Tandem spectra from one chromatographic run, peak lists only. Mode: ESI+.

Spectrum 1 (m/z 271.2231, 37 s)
(69.071,79)
(81.072,60)
(95.088,79)
(110.107,57)
(121.097,60)
(123.116,90)
(156.144,68)
(163.042,87)
(170.086,71)
(201.154,77)
(207.216,156)
(211.213,109)
(212.210,679)
(217.200,226)
(225.228,61)
(235.198,177)
(236.148,84)
(241.165,84)
(253.218,999)
(254.148,173)
(254.171,195)
(271.226,78)

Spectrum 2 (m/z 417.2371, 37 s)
(119.086,999)
(120.090,668)
(121.093,174)
(135.080,94)
(136.084,66)

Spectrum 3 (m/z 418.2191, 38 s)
(119.086,434)
(120.089,450)
(121.093,120)
(122.095,23)
(135.079,62)
(136.084,49)
(137.086,22)
(401.200,34)
(418.220,999)

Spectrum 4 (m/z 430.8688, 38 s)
(119.087,89)
(133.065,974)
(135.080,48)
(151.075,63)
(177.128,57)
(263.130,47)
(279.120,298)
(280.133,61)
(297.135,999)
(377.277,59)
(395.293,181)
(413.194,92)
(413.302,105)
(414.196,247)
(415.210,99)

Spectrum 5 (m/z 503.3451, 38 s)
(88.114,999)
(89.117,235)

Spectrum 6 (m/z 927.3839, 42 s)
(453.158,138)
(513.177,999)
(867.353,329)
(927.378,554)

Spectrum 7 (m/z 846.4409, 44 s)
(119.085,117)
(135.080,54)
(281.138,131)
(295.118,41)
(397.201,44)
(415.210,999)
(432.236,353)
(846.438,120)

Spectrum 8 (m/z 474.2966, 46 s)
(59.063,736)
(60.066,86)
(60.083,121)
(88.114,271)
(119.086,714)
(135.082,195)
(281.138,105)
(295.116,47)
(415.211,999)
(429.228,44)
(457.222,468)

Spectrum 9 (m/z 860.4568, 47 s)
(119.086,54)
(415.211,176)
(429.226,999)
(432.234,77)
(446.253,611)
(860.454,402)

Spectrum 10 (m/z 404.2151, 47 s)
(175.015,139)
(275.069,52)
(331.131,591)
(387.193,999)
(404.218,93)

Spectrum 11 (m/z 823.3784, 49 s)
(408.187,51)
(409.170,326)
(437.194,999)
(438.197,59)
(439.202,45)
(453.168,79)
(454.167,40)
(455.167,90)
(823.378,698)

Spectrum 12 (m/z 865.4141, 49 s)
(437.193,192)
(451.150,155)
(451.208,999)
(453.165,342)
(865.408,476)

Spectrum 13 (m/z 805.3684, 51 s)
(391.182,181)
(421.215,44)
(437.192,999)
(805.371,325)

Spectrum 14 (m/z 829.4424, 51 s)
(119.086,172)
(120.089,54)
(256.303,105)
(263.127,184)
(264.126,60)
(397.201,655)
(398.202,462)
(414.223,482)
(415.229,999)
(416.213,202)
(432.237,204)
(433.235,129)
(437.191,133)
(438.200,81)
(439.200,55)
(460.274,46)
(461.267,77)
(732.563,73)

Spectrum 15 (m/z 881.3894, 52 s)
(453.163,362)
(465.228,50)
(466.226,63)
(467.183,999)
(881.396,158)

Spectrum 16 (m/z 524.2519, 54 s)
(331.129,117)
(377.091,57)
(387.193,78)
(395.100,207)
(433.153,71)
(451.164,999)
(507.225,82)
(524.252,155)

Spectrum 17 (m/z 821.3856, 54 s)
(407.181,999)
(437.191,765)
(453.164,101)
(821.384,470)

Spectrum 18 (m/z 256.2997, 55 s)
(57.073,59)
(58.068,32)
(60.084,95)
(71.088,38)
(85.102,21)
(256.300,999)

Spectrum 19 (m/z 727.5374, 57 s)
(256.299,999)
(257.304,599)
(270.315,58)
(271.326,48)
(710.826,71)
(727.527,243)

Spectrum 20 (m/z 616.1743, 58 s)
(256.299,591)
(257.302,305)
(459.277,34)
(557.163,101)
(599.433,33)
(616.175,999)

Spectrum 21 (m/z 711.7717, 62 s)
(256.300,999)
(711.765,156)

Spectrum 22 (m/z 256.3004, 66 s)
(57.073,53)
(58.068,24)
(60.083,92)
(71.087,30)
(85.102,16)
(256.299,999)

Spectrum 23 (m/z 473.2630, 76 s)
(59.063,216)
(119.086,32)
(120.089,17)
(392.351,10)
(396.359,9)
(402.344,10)
(420.355,17)
(456.245,120)
(456.380,33)
(471.760,9)
(473.265,999)

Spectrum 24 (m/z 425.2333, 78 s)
(85.030,116)
(99.044,54)
(105.071,44)
(133.064,999)
(135.080,154)
(141.090,118)
(177.130,111)
(203.104,64)
(233.116,249)
(239.153,47)
(240.148,82)
(249.104,55)
(249.118,87)
(281.138,50)
(291.159,618)
(365.190,249)
(390.312,50)
(408.332,114)

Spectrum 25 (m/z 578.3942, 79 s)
(184.073,105)
(502.328,60)
(520.339,999)
(578.393,183)

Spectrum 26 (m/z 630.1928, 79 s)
(133.089,16)
(177.109,8)
(184.072,43)
(279.227,8)
(287.258,9)
(297.244,9)
(459.279,43)
(520.341,7)
(557.161,57)
(570.264,7)
(571.172,95)
(572.339,160)
(595.483,8)
(613.447,55)
(613.488,20)
(630.192,999)

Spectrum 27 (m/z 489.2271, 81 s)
(59.063,268)
(105.072,19)
(119.086,43)
(120.088,20)
(133.064,24)
(134.066,12)
(135.084,15)
(250.118,14)
(335.180,21)
(415.208,18)
(416.216,79)
(418.379,19)
(431.180,17)
(436.381,21)
(454.392,15)
(472.269,139)
(489.230,999)

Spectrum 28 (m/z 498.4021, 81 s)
(89.061,52)
(125.001,35)
(133.086,93)
(177.113,46)
(184.073,643)
(185.076,246)
(186.078,232)
(221.140,29)
(327.200,389)
(445.365,37)
(463.380,31)
(480.332,46)
(481.372,187)
(481.391,46)
(498.396,999)

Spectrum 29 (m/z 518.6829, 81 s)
(86.098,44)
(88.113,93)
(146.980,218)
(313.273,375)
(459.248,999)
(500.386,57)

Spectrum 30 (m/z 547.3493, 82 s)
(59.064,14)
(119.086,15)
(125.002,8)
(133.089,13)
(177.113,8)
(184.072,179)
(185.076,38)
(291.230,8)
(292.235,9)
(383.143,15)
(404.232,13)
(487.176,10)
(529.345,52)
(530.277,12)
(530.374,71)
(547.355,999)

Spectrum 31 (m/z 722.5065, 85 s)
(133.088,12)
(177.113,11)
(184.074,16)
(247.204,11)
(256.301,33)
(259.168,9)
(291.235,21)
(309.188,8)
(320.259,18)
(335.256,9)
(403.238,10)
(425.215,60)
(426.226,7)
(518.315,9)
(579.336,8)
(617.159,8)
(617.182,22)
(661.454,16)
(687.380,9)
(687.407,13)
(705.478,111)
(722.500,999)

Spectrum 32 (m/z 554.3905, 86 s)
(184.073,272)
(478.327,46)
(496.339,999)
(554.391,146)

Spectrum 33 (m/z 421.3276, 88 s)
(111.008,72)
(129.018,448)
(130.021,145)
(139.002,257)
(140.006,109)
(157.013,255)
(158.016,117)
(185.081,451)
(186.084,377)
(213.077,105)
(214.079,120)
(217.034,175)
(218.038,105)
(259.154,174)
(260.158,293)
(270.142,81)
(273.097,108)
(274.100,193)
(329.159,155)
(330.163,645)
(362.226,331)
(404.236,999)

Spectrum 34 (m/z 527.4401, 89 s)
(59.063,231)
(88.113,10)
(104.108,44)
(125.104,40)
(163.117,14)
(184.077,54)
(219.171,56)
(316.964,19)
(327.201,13)
(341.180,27)
(386.266,21)
(426.235,15)
(455.186,23)
(459.247,31)
(492.339,24)
(510.312,57)
(510.393,32)
(527.442,999)

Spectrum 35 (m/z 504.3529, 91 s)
(102.128,887)
(363.291,425)
(445.279,45)
(486.299,89)
(487.301,50)
(487.346,77)
(504.347,999)

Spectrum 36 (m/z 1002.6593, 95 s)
(459.247,8)
(496.340,63)
(497.345,7)
(518.321,74)
(534.297,48)
(754.992,7)
(991.673,181)
(992.675,19)
(1002.657,999)

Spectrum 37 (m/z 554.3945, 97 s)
(184.073,124)
(478.329,80)
(496.339,999)
(554.393,138)

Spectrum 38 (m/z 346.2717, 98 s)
(98.985,301)
(115.122,32)
(174.994,152)
(176.990,99)
(196.041,28)
(214.051,60)
(251.000,56)
(252.998,177)
(284.018,49)
(293.213,26)
(302.031,72)
(329.005,632)
(329.084,50)
(329.195,31)
(329.243,51)
(346.274,999)

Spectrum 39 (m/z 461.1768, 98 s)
(59.062,67)
(119.084,70)
(147.117,72)
(205.045,70)
(223.049,209)
(241.061,80)
(244.994,95)
(271.210,77)
(279.113,66)
(281.182,577)
(321.027,222)
(335.179,79)
(341.121,71)
(341.198,255)
(349.063,67)
(377.095,218)
(378.198,64)
(401.152,366)
(405.118,307)
(416.211,160)
(433.152,999)
(443.387,70)

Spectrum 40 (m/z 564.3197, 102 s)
(88.113,326)
(119.086,23)
(133.065,30)
(229.004,17)
(279.128,34)
(339.249,75)
(340.252,102)
(379.114,16)
(413.191,69)
(435.174,49)
(465.220,14)
(477.216,58)
(529.228,14)
(529.427,35)
(547.267,106)
(547.454,25)
(564.321,999)

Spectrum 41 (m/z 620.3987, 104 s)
(88.114,49)
(104.108,36)
(162.948,9)
(184.073,95)
(296.059,7)
(321.212,25)
(441.205,11)
(445.201,31)
(457.204,33)
(465.179,12)
(501.228,35)
(504.275,64)
(522.352,12)
(533.343,6)
(560.302,140)
(603.359,6)
(620.392,999)

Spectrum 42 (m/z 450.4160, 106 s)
(88.113,845)
(415.318,42)
(432.349,47)
(433.154,152)
(450.412,999)

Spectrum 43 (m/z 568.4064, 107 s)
(184.073,270)
(510.354,999)
(568.408,203)

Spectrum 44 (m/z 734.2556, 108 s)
(557.158,66)
(614.175,45)
(616.176,999)
(638.159,226)
(674.222,212)

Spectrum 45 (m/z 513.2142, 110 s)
(457.151,999)
(513.214,397)

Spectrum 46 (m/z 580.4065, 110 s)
(184.073,162)
(504.347,59)
(522.354,999)
(580.406,216)

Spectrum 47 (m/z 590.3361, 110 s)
(100.113,40)
(183.042,50)
(229.002,169)
(379.101,51)
(435.168,773)
(473.268,39)
(491.233,208)
(493.402,34)
(510.432,40)
(532.335,101)
(590.333,999)

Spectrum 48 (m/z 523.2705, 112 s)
(59.062,159)
(104.107,225)
(105.112,48)
(125.000,54)
(184.074,999)
(185.077,306)
(446.273,41)
(469.399,42)
(505.346,545)
(505.424,93)
(523.268,726)

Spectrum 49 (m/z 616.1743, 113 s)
(89.061,6)
(133.085,16)
(134.088,6)
(177.113,7)
(415.254,16)
(416.256,35)
(417.260,46)
(433.285,5)
(498.154,13)
(557.163,104)
(599.455,6)
(616.177,999)

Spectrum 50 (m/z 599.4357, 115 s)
(59.063,78)
(184.072,48)
(219.175,126)
(319.194,999)
(470.232,123)
(510.349,80)
(511.359,85)
(512.360,300)
(526.292,120)
(539.354,53)

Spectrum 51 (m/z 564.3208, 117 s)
(74.100,80)
(100.114,106)
(119.086,176)
(133.066,118)
(257.058,64)
(279.127,143)
(283.187,73)
(339.250,371)
(340.252,435)
(413.196,239)
(427.183,82)
(435.162,87)
(493.398,127)
(504.250,310)
(506.362,213)
(511.405,80)
(529.418,188)
(529.440,149)
(546.448,180)
(547.269,695)
(547.430,182)
(564.322,999)

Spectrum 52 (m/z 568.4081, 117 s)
(184.073,119)
(492.344,66)
(510.355,999)
(568.408,160)

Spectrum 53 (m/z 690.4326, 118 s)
(184.072,74)
(527.200,242)
(532.344,78)
(570.278,55)
(630.305,999)

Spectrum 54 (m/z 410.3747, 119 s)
(57.075,24)
(59.064,305)
(71.087,23)
(88.117,32)
(151.075,54)
(163.074,22)
(165.091,47)
(166.099,33)
(177.089,26)
(191.109,35)
(192.110,29)
(193.130,31)
(196.110,32)
(201.132,40)
(202.130,30)
(266.179,28)
(308.230,25)
(375.258,106)
(392.328,33)
(393.239,22)
(393.337,45)
(410.376,999)

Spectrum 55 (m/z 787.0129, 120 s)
(256.300,999)
(257.305,163)
(473.266,40)
(532.335,192)
(533.336,59)
(787.017,94)

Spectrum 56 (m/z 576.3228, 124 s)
(88.114,409)
(119.086,176)
(133.064,39)
(263.127,68)
(307.117,22)
(397.200,73)
(411.179,38)
(531.273,430)
(576.323,999)

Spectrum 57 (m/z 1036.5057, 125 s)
(397.200,63)
(531.274,999)
(548.300,439)
(1036.509,350)

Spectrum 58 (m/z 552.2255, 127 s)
(455.137,800)
(511.198,999)
(535.288,143)
(552.225,41)

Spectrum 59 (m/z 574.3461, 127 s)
(88.113,84)
(100.113,13)
(119.084,61)
(184.074,21)
(281.074,21)
(289.140,14)
(403.192,10)
(405.199,23)
(421.201,24)
(423.218,32)
(453.167,13)
(453.197,17)
(454.188,46)
(487.235,98)
(533.147,12)
(533.176,31)
(533.194,12)
(539.283,67)
(542.381,12)
(556.436,16)
(557.293,210)
(574.338,999)

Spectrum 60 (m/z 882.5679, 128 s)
(195.123,364)
(352.321,54)
(377.325,679)
(394.353,999)
(531.270,67)
(532.272,157)
(533.283,98)
(549.304,74)
(882.557,165)

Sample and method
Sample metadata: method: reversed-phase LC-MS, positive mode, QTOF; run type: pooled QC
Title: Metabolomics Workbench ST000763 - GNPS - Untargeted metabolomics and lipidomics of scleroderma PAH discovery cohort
